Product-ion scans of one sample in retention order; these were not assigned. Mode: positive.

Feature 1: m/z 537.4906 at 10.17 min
201.1254|7.3
219.2071|10.4
240.0537|7.5
253.0414|7.0
276.2686|10.0
281.3007|7.3
282.2805|100.0
283.2823|22.4
299.0620|15.8
378.2215|7.4
398.4108|8.5
404.4065|9.0
450.4944|9.0
478.4974|15.8
479.4927|9.8
481.3926|7.8
484.4974|7.7
485.4921|7.7
486.5279|7.7
520.5007|8.0
534.4927|24.4
535.4855|55.8

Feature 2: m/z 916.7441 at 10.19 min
261.2181|1.4
291.2739|1.9
309.2785|100.0
310.2820|24.9
311.2834|1.6
335.2927|1.7
353.3041|3.7
537.4932|1.2
603.5243|1.2
677.9649|1.2
677.9999|1.3
789.9921|2.1
916.7478|1.8

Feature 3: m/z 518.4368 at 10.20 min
187.1513|3.3
205.1927|3.4
222.2228|4.0
234.9375|3.0
299.0621|9.8
301.2560|2.8
305.2501|3.3
315.3077|2.8
346.1804|3.2
366.9673|3.5
415.4386|6.1
465.4316|3.4
467.4508|3.1
470.4847|3.8
471.4871|7.2
473.4116|4.2
478.5091|3.9
515.4388|4.8
515.5009|6.4
516.4538|10.6
516.5172|15.7
518.4374|100.0

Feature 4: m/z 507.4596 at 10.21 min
235.1186|37.9
247.2431|36.4
275.2794|41.8
287.2381|39.8
299.3280|44.7
306.3269|41.3
313.2771|32.5
315.3001|32.5
337.3523|55.8
347.3603|48.6
355.3176|63.1
388.4146|35.4
399.4004|46.6
403.9671|32.5
420.9903|48.1
448.3810|55.4
457.4708|38.4
461.2661|35.4
504.4614|100.0
505.4353|83.0
505.4632|62.6
505.5605|40.8

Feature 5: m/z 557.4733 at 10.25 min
199.1469|5.5
213.1636|5.7
219.1407|6.8
221.0829|5.7
245.1363|5.7
259.1559|5.5
260.2469|6.9
267.1880|5.6
269.0730|5.5
303.2190|8.1
311.2731|5.8
333.2207|5.6
343.2407|5.8
355.3385|7.1
356.0649|5.3
368.3884|7.0
474.3692|5.7
554.4507|8.5
554.4940|7.3
555.4645|40.7
555.5240|7.6
557.4757|100.0

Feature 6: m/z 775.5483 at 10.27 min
223.0609|12.4
281.0488|16.2
299.0619|15.5
325.2781|12.5
327.0785|8.8
344.9810|7.9
353.3047|7.9
355.0713|30.3
356.0610|13.4
359.0300|10.0
579.3604|12.5
593.3723|25.8
603.5326|58.8
604.5410|33.2
605.5330|8.4
631.5668|10.9
632.5728|14.5
633.5764|8.4
693.9944|100.0
694.9867|17.3
719.5157|50.0
773.5029|14.9

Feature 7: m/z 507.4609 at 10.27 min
220.1309|11.7
235.2412|13.1
243.2882|12.7
261.2628|9.7
280.8703|12.4
342.2979|15.2
354.8148|10.5
361.7987|21.2
371.3633|11.3
380.4408|11.5
381.7890|13.4
392.3237|9.9
401.4038|10.5
406.8013|9.3
427.2770|9.3
454.4411|10.9
457.4698|16.9
458.4699|9.9
504.4429|13.6
505.4419|41.3
505.5503|18.1
507.4620|100.0

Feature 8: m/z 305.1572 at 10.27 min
209.8994|13.1
210.8858|7.6
215.8811|8.5
235.8942|26.1
242.0969|7.3
244.0023|5.3
254.8980|11.1
255.8992|14.3
269.1062|8.2
303.1426|12.7
305.1552|100.0

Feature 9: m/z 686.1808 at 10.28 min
207.0306|8.3
223.0644|58.3
224.0620|11.4
225.0427|36.5
226.0418|7.8
266.9994|10.2
281.0537|27.8
282.0516|7.2
285.0091|15.3
297.0841|7.1
299.0616|93.3
300.0621|18.5
301.0598|12.5
341.0177|11.9
355.0687|100.0
356.0736|30.4
357.0659|16.0
359.0271|20.7
361.0279|6.3
384.3234|17.7
385.3316|8.1
429.0907|13.2

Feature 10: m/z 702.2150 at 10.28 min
223.0645|26.4
239.0943|32.6
258.0308|19.3
281.0465|16.9
299.0601|39.8
300.0637|22.9
301.0562|17.5
355.0709|57.2
356.0683|24.6
357.0529|35.4
359.0274|68.7
360.0292|16.9
361.0255|26.2
400.9861|45.2
412.3574|16.9
418.9853|62.6
474.9981|63.8
476.0048|41.8
563.5056|17.2
604.5710|22.5
699.4547|100.0
700.4535|40.8

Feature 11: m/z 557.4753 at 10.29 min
167.9893|8.9
175.1524|9.4
177.1593|7.3
199.9790|6.8
206.1096|6.5
244.2132|5.9
246.2270|5.7
247.2560|5.8
252.1362|7.5
279.2753|9.3
318.3160|6.5
370.3429|6.2
375.3891|5.7
441.2475|7.7
475.3860|9.2
507.4931|7.3
512.4792|6.5
539.4702|11.0
554.4535|7.0
555.4641|41.8
555.5342|11.7
557.4733|100.0

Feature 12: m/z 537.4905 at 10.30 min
191.0029|14.4
233.1769|13.9
250.2618|12.5
269.3064|13.6
279.1411|11.6
281.2975|45.6
282.1957|14.4
282.2827|100.0
283.0310|13.3
283.2814|39.3
292.2341|12.1
299.0608|50.0
299.3069|12.8
301.2539|13.7
343.0056|11.8
344.9759|16.6
389.2003|13.0
409.3864|13.4
438.3892|13.6
534.4875|41.7
535.4872|85.6
537.4933|70.7

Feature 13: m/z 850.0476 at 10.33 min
171.1181|1.4
182.1116|1.4
201.1712|1.3
283.2651|39.7
284.2651|9.9
285.2697|1.6
298.1948|1.6
309.2787|34.5
310.2802|10.7
357.0541|1.5
437.3116|1.4
453.3997|1.4
586.3735|1.7
603.5326|1.3
692.5931|1.4
775.5651|1.3
808.0004|100.0
809.0020|19.2
809.1360|1.5
810.0010|4.9
846.6574|2.9
847.6329|3.0

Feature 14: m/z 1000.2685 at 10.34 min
223.0625|18.9
225.0508|7.9
281.0474|12.0
285.0132|13.8
297.0828|8.7
299.0616|34.7
300.0642|8.0
342.0226|13.6
355.0706|100.0
356.0701|57.8
357.0739|21.9
359.0328|11.4
360.0367|9.8
371.0985|34.1
372.1053|13.1
373.0788|13.3
415.0370|14.5
429.0865|32.0
430.0870|11.5
431.0833|9.4
432.0887|10.7
998.7624|8.9

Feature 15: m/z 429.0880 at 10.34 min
219.1418|81.2
257.0224|79.2
341.0243|70.3
344.0856|89.1
385.3432|55.5
427.3026|100.0
427.3241|90.1

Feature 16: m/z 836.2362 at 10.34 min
223.0636|16.6
225.0387|22.5
239.0889|10.0
285.0145|26.5
296.0988|9.3
297.0771|12.9
298.0897|9.5
299.0599|16.5
300.0610|18.5
317.2162|11.9
355.0713|100.0
356.0668|32.6
357.0663|9.4
359.0255|45.6
371.1028|10.0
373.0955|11.2
415.0348|13.8
429.0811|9.4
807.9978|32.2
808.9876|11.3
832.6279|9.3
833.6900|10.0

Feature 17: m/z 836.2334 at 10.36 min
173.1354|17.1
223.0660|19.8
225.0401|22.6
285.0076|41.7
299.0618|22.1
355.0706|100.0
356.0712|29.0
357.0671|14.2
359.0275|50.9
400.9778|20.7
415.0401|18.1
416.0464|14.0
418.9911|17.0
424.2726|15.1
429.0966|15.6
430.0956|17.3
489.0482|17.0
579.3634|25.0
603.5381|25.5
808.0020|76.8
809.0103|17.1
834.6556|15.5

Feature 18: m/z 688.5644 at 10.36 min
175.1481|9.0
189.1648|13.5
194.0069|15.0
239.1049|9.8
257.2273|15.7
259.2431|19.6
299.0638|23.8
299.1802|9.1
304.2712|9.8
306.2668|9.4
310.3258|9.6
341.0113|10.6
359.0291|28.3
382.3003|10.3
384.3278|100.0
385.3314|18.8
386.3388|22.8
392.3876|10.0
453.2204|20.2
551.5024|17.1
565.3461|23.4
589.5152|8.8

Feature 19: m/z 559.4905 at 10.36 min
173.1236|7.7
189.0743|10.1
206.1181|8.3
215.0847|8.2
233.1357|8.9
254.2023|9.7
261.2207|8.0
261.2570|8.0
287.2681|10.6
298.3495|8.1
303.2895|8.0
329.3228|11.5
340.3041|9.4
362.3398|8.7
436.4710|13.3
474.3649|7.5
539.4511|11.6
540.4564|7.7
556.4880|35.6
557.3821|8.3
557.4740|100.0
559.4917|73.3

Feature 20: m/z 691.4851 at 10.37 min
259.2397|40.7
260.2485|12.3
327.0758|26.1
362.3356|19.3
384.3239|52.9
385.3275|48.2
386.3304|20.8
390.3808|13.2
392.3883|100.0
393.3793|11.7
453.2184|21.2
551.3354|18.9
552.5062|19.2
565.3421|33.7
566.3403|21.2
567.3531|13.4
579.3588|32.5
677.4628|15.6
688.5761|24.9
689.4912|13.4
689.5679|38.9
691.4830|41.4

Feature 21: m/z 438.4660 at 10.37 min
174.0287|3.0
220.1001|2.7
240.1556|6.3
243.0577|5.9
259.1478|3.0
270.1728|3.3
280.1753|2.0
285.0276|3.2
293.2809|6.9
354.8000|5.3
355.3728|1.9
372.3680|3.6
397.2071|2.2
435.2392|4.6
435.3756|3.6
436.4082|7.8
438.4652|100.0

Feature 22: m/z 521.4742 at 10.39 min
207.0317|15.5
225.0480|25.1
227.0220|22.8
248.2500|12.9
259.2102|19.2
268.9877|11.9
276.2470|13.8
283.0497|11.6
299.0609|56.2
299.2550|12.0
319.3340|12.6
338.9489|12.8
344.9685|16.5
425.3609|10.6
441.8046|10.7
442.4036|13.8
469.3501|17.2
477.8223|13.5
503.4460|10.6
518.4668|49.0
519.4678|83.6
521.4754|100.0

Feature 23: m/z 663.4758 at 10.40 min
171.0885|21.4
187.1467|17.1
213.0950|16.3
273.1279|15.6
279.2306|22.4
299.2723|16.9
303.2371|16.9
319.1676|18.4
325.3095|19.1
362.3328|18.4
364.3538|100.0
365.3584|21.1
378.3368|41.0
380.3506|59.0
385.3219|19.8
396.3466|17.8
406.1781|16.1
495.2633|31.2
523.3881|15.6
551.3262|26.2
661.5250|21.3
661.5625|20.9

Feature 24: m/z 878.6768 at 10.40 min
253.1831|2.1
292.0969|2.0
299.0627|2.4
309.2781|7.5
310.2801|9.5
311.2849|8.7
313.2895|2.7
351.2779|2.4
355.0708|2.3
360.0448|3.1
364.2684|2.2
364.3513|2.5
372.3261|3.1
400.2047|2.4
416.2857|2.2
573.5029|2.5
686.9628|2.1
690.4665|2.0
692.4672|2.1
700.5784|2.5
745.4953|2.0
878.6778|100.0

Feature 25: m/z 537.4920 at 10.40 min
207.1215|10.7
219.2086|12.9
223.0668|12.0
237.1488|10.7
243.1769|10.0
269.2346|15.4
270.0893|13.1
281.2985|13.8
282.2769|100.0
283.2832|34.6
290.0150|15.1
299.3103|20.2
309.1031|14.4
309.3212|14.1
316.2988|11.7
361.0403|13.4
388.2973|16.5
407.2985|12.8
453.4438|11.8
534.4807|31.6
535.4084|15.9
535.4869|66.3

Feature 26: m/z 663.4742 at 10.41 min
187.1522|22.3
207.0731|22.3
215.1814|29.0
221.0985|20.3
241.0921|34.8
259.1622|21.3
263.1363|20.1
267.1350|19.7
323.1607|21.1
328.3141|19.3
331.1647|20.9
355.3212|23.1
362.3467|21.1
364.3611|100.0
380.3615|20.3
409.3741|20.7
428.2589|20.3
495.2657|21.9
497.3974|24.1
660.5635|31.6
661.5780|22.7
663.4672|36.8

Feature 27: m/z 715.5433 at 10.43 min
187.0734|16.7
195.0035|34.8
209.0932|14.1
225.0909|100.0
226.0902|13.1
227.1051|49.9
231.1227|18.9
237.0792|16.3
282.0492|18.5
314.2910|16.6
341.0160|19.9
344.2135|14.9
355.0690|39.5
356.0680|24.8
371.1030|20.6
384.3268|13.4
385.1258|20.5
415.0472|12.7
523.4692|36.7
578.5255|13.0
593.3737|24.8
713.4752|66.8

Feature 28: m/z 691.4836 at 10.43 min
258.2281|14.5
259.2390|34.9
328.0886|13.9
384.3287|100.0
385.3241|25.7
388.3646|15.1
392.3863|18.1
439.2033|26.5
453.2144|30.8
523.4904|15.9
551.3413|13.9
551.5063|23.8
565.3418|76.9
566.3447|23.8
567.3585|15.7
577.5250|26.0
579.3594|47.5
677.4666|16.5
688.4894|16.5
688.5734|19.5
689.5757|41.9
691.4835|71.9

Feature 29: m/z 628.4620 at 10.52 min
179.1894|5.0
199.9666|5.8
203.1986|6.4
205.1572|4.8
220.1177|4.8
238.2615|5.4
245.2257|4.6
264.2303|6.2
265.1899|6.6
280.2624|22.9
312.3226|6.8
327.2880|6.1
355.0706|16.7
359.0224|7.0
362.3410|100.0
363.3443|32.8
364.3613|5.0
425.1174|5.0
461.4129|7.3
483.4896|4.6
575.4986|5.0
626.5610|8.4

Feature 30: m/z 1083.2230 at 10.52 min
299.0614|20.2
300.0624|9.5
342.0239|14.3
343.0128|11.9
356.0684|15.2
357.0660|33.4
359.0499|20.7
361.0207|9.7
371.1000|12.8
373.0968|8.2
415.0345|24.7
417.0290|10.3
418.0178|9.8
419.9946|8.1
430.0852|10.9
431.0887|8.2
433.0833|11.7
477.0002|10.2
490.0631|10.6
566.0703|8.3
1081.2220|100.0
1083.2229|69.8

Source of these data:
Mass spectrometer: maXis
Method: C18 reversed phase, ESI, maXis Q-TOF
Run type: blank
Study: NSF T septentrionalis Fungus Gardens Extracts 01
